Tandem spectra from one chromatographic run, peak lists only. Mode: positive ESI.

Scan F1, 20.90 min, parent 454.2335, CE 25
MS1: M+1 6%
BEGIN PEAKS
> (102.1283 100)
> (103.1318 53)
> (112.0517 31)
> (139.0545 30)
> (303.3174 41)
> (424.1884 35)
END PEAKS

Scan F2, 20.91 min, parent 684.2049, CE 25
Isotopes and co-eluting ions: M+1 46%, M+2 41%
BEGIN PEAKS
> (120.0140 27)
> (123.9515 27)
> (169.1763 25)
> (359.0269 66)
> (521.1235 24)
> (555.2515 24)
> (580.2890 100)
END PEAKS

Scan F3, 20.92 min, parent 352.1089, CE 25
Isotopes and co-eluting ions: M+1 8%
BEGIN PEAKS
> (79.0657 4)
> (99.9419 5)
> (102.1283 100)
> (300.0912 4)
> (312.8792 4)
END PEAKS

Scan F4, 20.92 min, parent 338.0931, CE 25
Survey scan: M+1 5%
BEGIN PEAKS
> (88.1127 100)
> (92.5802 19)
> (97.4785 38)
> (97.4845 42)
> (150.5571 17)
> (178.9194 17)
END PEAKS

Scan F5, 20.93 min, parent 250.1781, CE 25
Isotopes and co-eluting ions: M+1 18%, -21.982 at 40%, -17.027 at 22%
BEGIN PEAKS
> (83.9504 8)
> (85.0526 7)
> (164.9195 9)
> (164.9321 10)
> (250.1781 100)
END PEAKS

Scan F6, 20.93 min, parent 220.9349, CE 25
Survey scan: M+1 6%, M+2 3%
BEGIN PEAKS
> (77.6308 12)
> (90.9774 100)
> (97.4789 16)
> (97.4843 17)
> (123.9833 12)
END PEAKS

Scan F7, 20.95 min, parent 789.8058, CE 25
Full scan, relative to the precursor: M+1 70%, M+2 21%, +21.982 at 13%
BEGIN PEAKS
> (123.0921 8)
> (164.1063 9)
> (192.8150 6)
> (207.1609 16)
> (240.7876 7)
> (268.1574 7)
> (290.0656 7)
> (466.9469 7)
> (489.9142 7)
> (565.6408 9)
> (605.5432 7)
> (642.5616 8)
> (715.7133 9)
> (789.8036 100)
END PEAKS

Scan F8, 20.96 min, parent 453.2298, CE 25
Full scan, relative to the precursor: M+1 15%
BEGIN PEAKS
> (82.8696 3)
> (102.1283 100)
> (162.1927 3)
> (240.2999 3)
> (316.8698 7)
> (318.1038 3)
END PEAKS

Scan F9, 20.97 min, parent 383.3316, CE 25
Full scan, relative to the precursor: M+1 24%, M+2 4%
BEGIN PEAKS
> (81.0707 9)
> (89.6474 9)
> (97.4833 27)
> (101.6273 8)
> (141.1920 9)
> (161.3551 9)
> (189.5598 10)
> (261.8905 8)
> (377.4967 9)
> (383.3302 100)
END PEAKS

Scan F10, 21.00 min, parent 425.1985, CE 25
BEGIN PEAKS
> (88.1127 74)
> (90.9776 72)
> (102.1282 64)
> (108.8894 47)
> (220.9353 100)
> (274.9270 49)
> (275.1250 52)
> (294.9822 56)
END PEAKS

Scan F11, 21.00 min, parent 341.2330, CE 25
BEGIN PEAKS
> (78.8294 69)
> (79.8165 60)
> (95.0860 89)
> (97.4820 100)
> (200.3391 66)
> (219.7352 69)
END PEAKS

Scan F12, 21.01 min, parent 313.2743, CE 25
BEGIN PEAKS
> (88.4100 67)
> (97.4810 81)
> (244.8721 100)
> (301.8332 54)
> (304.6575 59)
> (313.2723 64)
END PEAKS

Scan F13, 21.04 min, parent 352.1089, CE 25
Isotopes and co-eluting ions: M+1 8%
BEGIN PEAKS
> (102.1282 100)
> (127.1291 4)
> (146.0048 4)
> (179.9705 4)
> (237.9745 4)
END PEAKS

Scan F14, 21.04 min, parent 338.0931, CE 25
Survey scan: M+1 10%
BEGIN PEAKS
> (88.1127 100)
> (97.4830 21)
> (175.6576 16)
END PEAKS

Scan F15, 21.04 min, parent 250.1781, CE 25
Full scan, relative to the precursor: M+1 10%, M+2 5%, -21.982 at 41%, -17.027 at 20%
BEGIN PEAKS
> (137.8183 8)
> (163.1705 6)
> (250.1781 100)
END PEAKS

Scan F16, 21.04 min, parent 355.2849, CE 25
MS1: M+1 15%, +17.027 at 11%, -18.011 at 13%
BEGIN PEAKS
> (75.3662 85)
> (85.5028 81)
> (97.4793 100)
> (102.7461 84)
> (170.2317 78)
> (255.9979 93)
> (335.4748 99)
END PEAKS

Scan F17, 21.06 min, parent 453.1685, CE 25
BEGIN PEAKS
> (94.9985 3)
> (98.9268 4)
> (102.1282 100)
> (209.1156 3)
> (265.2515 4)
> (273.7604 3)
> (315.1824 3)
> (316.8708 6)
> (373.0035 4)
> (453.1664 7)
END PEAKS

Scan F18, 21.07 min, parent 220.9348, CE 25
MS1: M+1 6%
BEGIN PEAKS
> (81.5679 10)
> (90.9772 100)
> (97.4813 23)
> (120.1675 9)
> (129.5574 9)
> (130.4014 9)
> (145.9527 9)
> (154.0965 10)
END PEAKS

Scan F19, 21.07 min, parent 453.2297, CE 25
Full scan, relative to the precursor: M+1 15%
BEGIN PEAKS
> (102.1283 100)
> (105.9421 4)
> (118.0706 4)
> (199.1364 4)
> (202.0160 5)
> (244.2082 5)
> (265.8883 5)
> (301.3161 4)
> (316.8708 8)
> (369.1322 4)
> (389.0805 4)
END PEAKS

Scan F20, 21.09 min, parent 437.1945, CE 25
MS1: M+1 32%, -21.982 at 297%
BEGIN PEAKS
> (180.9471 8)
> (241.1073 9)
> (253.0287 9)
> (372.4092 10)
> (437.1926 100)
END PEAKS

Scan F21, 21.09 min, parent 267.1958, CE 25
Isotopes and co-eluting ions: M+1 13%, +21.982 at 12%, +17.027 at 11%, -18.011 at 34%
BEGIN PEAKS
> (153.8751 52)
> (166.0294 63)
> (249.1853 64)
> (267.1926 100)
END PEAKS

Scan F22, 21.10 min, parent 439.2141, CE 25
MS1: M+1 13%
BEGIN PEAKS
> (88.1126 40)
> (102.1282 100)
> (209.8251 8)
> (244.8705 9)
END PEAKS

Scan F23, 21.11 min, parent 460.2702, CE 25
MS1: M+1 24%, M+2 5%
BEGIN PEAKS
> (82.9331 23)
> (119.0858 100)
> (135.0797 27)
> (293.9771 23)
> (402.9289 24)
END PEAKS

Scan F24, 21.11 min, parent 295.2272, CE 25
BEGIN PEAKS
> (141.1268 38)
> (164.9204 100)
> (178.0004 35)
> (209.7831 28)
> (232.2719 39)
> (266.8929 75)
> (282.3181 32)
> (295.2255 67)
END PEAKS

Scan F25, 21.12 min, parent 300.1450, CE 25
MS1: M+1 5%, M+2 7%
BEGIN PEAKS
> (90.5201 7)
> (97.4829 12)
> (112.4002 7)
> (300.1445 100)
END PEAKS

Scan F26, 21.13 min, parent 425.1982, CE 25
BEGIN PEAKS
> (76.9664 34)
> (88.1126 100)
> (90.9774 74)
> (220.9340 62)
> (224.2681 38)
> (240.1171 33)
END PEAKS

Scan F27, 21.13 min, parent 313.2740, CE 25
BEGIN PEAKS
> (80.1755 76)
> (80.7635 69)
> (83.8075 72)
> (94.4330 70)
> (97.4806 89)
> (242.2173 78)
> (244.8708 84)
> (290.6549 76)
> (313.2712 100)
END PEAKS

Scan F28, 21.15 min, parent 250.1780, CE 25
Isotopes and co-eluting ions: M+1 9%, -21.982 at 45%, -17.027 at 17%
BEGIN PEAKS
> (116.8896 10)
> (150.8927 10)
> (250.1779 100)
END PEAKS

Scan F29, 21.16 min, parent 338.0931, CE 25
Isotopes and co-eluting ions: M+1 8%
BEGIN PEAKS
> (79.9946 14)
> (82.1050 13)
> (88.1126 100)
> (126.9455 14)
> (315.8725 14)
> (320.2003 16)
> (326.9814 13)
END PEAKS

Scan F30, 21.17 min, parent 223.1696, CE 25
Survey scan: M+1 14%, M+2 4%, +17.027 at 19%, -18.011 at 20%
BEGIN PEAKS
> (81.0707 63)
> (93.0701 42)
> (123.0809 46)
> (147.1165 41)
> (159.1161 37)
> (160.1460 39)
> (164.9193 62)
> (164.9308 100)
> (187.1495 48)
> (223.1687 75)
END PEAKS

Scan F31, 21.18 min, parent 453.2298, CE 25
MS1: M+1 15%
BEGIN PEAKS
> (91.1115 4)
> (102.1283 100)
> (130.0693 4)
> (266.8916 4)
> (279.7719 4)
> (316.8703 9)
END PEAKS

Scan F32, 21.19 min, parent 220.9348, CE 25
BEGIN PEAKS
> (80.4418 8)
> (87.2796 10)
> (90.9773 100)
> (96.8592 8)
> (97.4850 21)
> (98.5887 8)
END PEAKS

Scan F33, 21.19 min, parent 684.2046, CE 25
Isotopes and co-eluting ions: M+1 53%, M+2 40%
BEGIN PEAKS
> (89.8819 52)
> (144.9239 52)
> (183.8112 50)
> (359.0297 100)
END PEAKS

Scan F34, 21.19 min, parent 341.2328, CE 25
BEGIN PEAKS
> (78.5798 48)
> (97.4815 100)
> (120.1936 51)
> (180.1031 43)
END PEAKS

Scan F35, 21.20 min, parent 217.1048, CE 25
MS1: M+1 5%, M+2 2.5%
BEGIN PEAKS
> (80.9484 41)
> (86.0092 6)
> (90.9772 13)
> (163.7927 6)
> (217.1051 100)
END PEAKS

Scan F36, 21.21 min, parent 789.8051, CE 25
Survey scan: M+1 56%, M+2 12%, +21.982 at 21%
BEGIN PEAKS
> (107.8872 10)
> (207.1602 11)
> (382.6836 10)
> (606.7560 12)
> (789.8047 100)
END PEAKS

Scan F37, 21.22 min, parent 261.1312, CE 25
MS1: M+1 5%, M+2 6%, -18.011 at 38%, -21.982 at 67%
BEGIN PEAKS
> (128.8010 12)
> (261.1306 100)
END PEAKS

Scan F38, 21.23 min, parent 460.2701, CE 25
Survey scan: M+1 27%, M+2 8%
BEGIN PEAKS
> (93.0581 20)
> (119.0859 100)
> (128.9164 19)
> (155.0228 27)
> (314.0059 21)
> (431.2534 23)
END PEAKS

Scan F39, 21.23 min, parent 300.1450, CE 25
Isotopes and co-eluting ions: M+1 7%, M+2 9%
BEGIN PEAKS
> (97.4844 8)
> (181.1745 6)
> (300.1446 100)
END PEAKS

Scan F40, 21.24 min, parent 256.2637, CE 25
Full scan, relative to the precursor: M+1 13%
BEGIN PEAKS
> (97.0158 9)
> (215.9222 9)
> (256.2632 100)
END PEAKS

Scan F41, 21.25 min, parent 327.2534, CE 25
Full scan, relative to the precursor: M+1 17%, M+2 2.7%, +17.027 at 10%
BEGIN PEAKS
> (81.0705 88)
> (89.0606 77)
> (95.0860 91)
> (109.1014 72)
> (127.1116 100)
> (294.9064 48)
> (327.2523 100)
END PEAKS

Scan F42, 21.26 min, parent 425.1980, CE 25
BEGIN PEAKS
> (88.1128 100)
> (90.9772 52)
> (116.1153 31)
> (148.9781 36)
> (204.9008 39)
> (220.9348 84)
> (288.9225 71)
> (361.9894 44)
END PEAKS

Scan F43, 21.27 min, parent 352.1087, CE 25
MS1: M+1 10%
BEGIN PEAKS
> (82.8926 4)
> (90.5494 4)
> (97.4777 4)
> (97.4834 8)
> (102.1283 100)
> (129.5069 4)
> (248.6064 4)
END PEAKS

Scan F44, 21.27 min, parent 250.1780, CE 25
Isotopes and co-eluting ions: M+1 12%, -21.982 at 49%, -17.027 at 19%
BEGIN PEAKS
> (164.9304 8)
> (246.7895 9)
> (250.1785 100)
END PEAKS

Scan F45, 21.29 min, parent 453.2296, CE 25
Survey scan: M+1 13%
BEGIN PEAKS
> (102.1282 100)
> (148.8244 4)
> (316.8700 5)
END PEAKS

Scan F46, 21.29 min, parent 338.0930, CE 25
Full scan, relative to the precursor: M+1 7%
BEGIN PEAKS
> (88.1128 100)
> (97.4840 16)
> (104.3962 11)
> (250.4082 10)
> (322.5490 10)
END PEAKS

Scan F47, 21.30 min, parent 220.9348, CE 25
BEGIN PEAKS
> (90.9772 100)
> (97.4822 14)
> (130.7200 6)
> (170.3349 8)
> (199.5221 7)
END PEAKS

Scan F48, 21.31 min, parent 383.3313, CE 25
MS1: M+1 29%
BEGIN PEAKS
> (97.4819 13)
> (238.3512 7)
> (315.9806 7)
> (383.3299 100)
END PEAKS

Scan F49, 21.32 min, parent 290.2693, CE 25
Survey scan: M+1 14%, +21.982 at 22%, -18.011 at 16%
BEGIN PEAKS
> (90.9776 11)
> (122.0820 8)
> (164.9206 7)
> (231.0975 6)
> (242.2485 16)
> (290.2682 100)
END PEAKS

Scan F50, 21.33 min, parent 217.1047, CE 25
BEGIN PEAKS
> (78.2952 7)
> (80.9484 26)
> (90.1846 8)
> (97.4832 11)
> (208.2937 8)
> (213.4978 8)
> (217.1049 100)
END PEAKS

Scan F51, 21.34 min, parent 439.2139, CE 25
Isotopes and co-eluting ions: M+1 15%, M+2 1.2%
BEGIN PEAKS
> (79.5412 11)
> (85.7725 10)
> (88.1127 41)
> (92.6816 9)
> (97.4834 15)
> (102.1282 100)
> (147.2764 11)
> (187.4234 10)
> (364.1914 10)
END PEAKS

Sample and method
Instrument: Thermo Q Exactive Orbitrap
This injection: run type: pooled QC; method: positive ion mode; chromatography: Reversed phase; ACQUITY UPLC CSH C18 (150 x 2.1mm,1.7um); sample source: Renal cancer cells (RCC4) Factor Value[Ion
Dataset: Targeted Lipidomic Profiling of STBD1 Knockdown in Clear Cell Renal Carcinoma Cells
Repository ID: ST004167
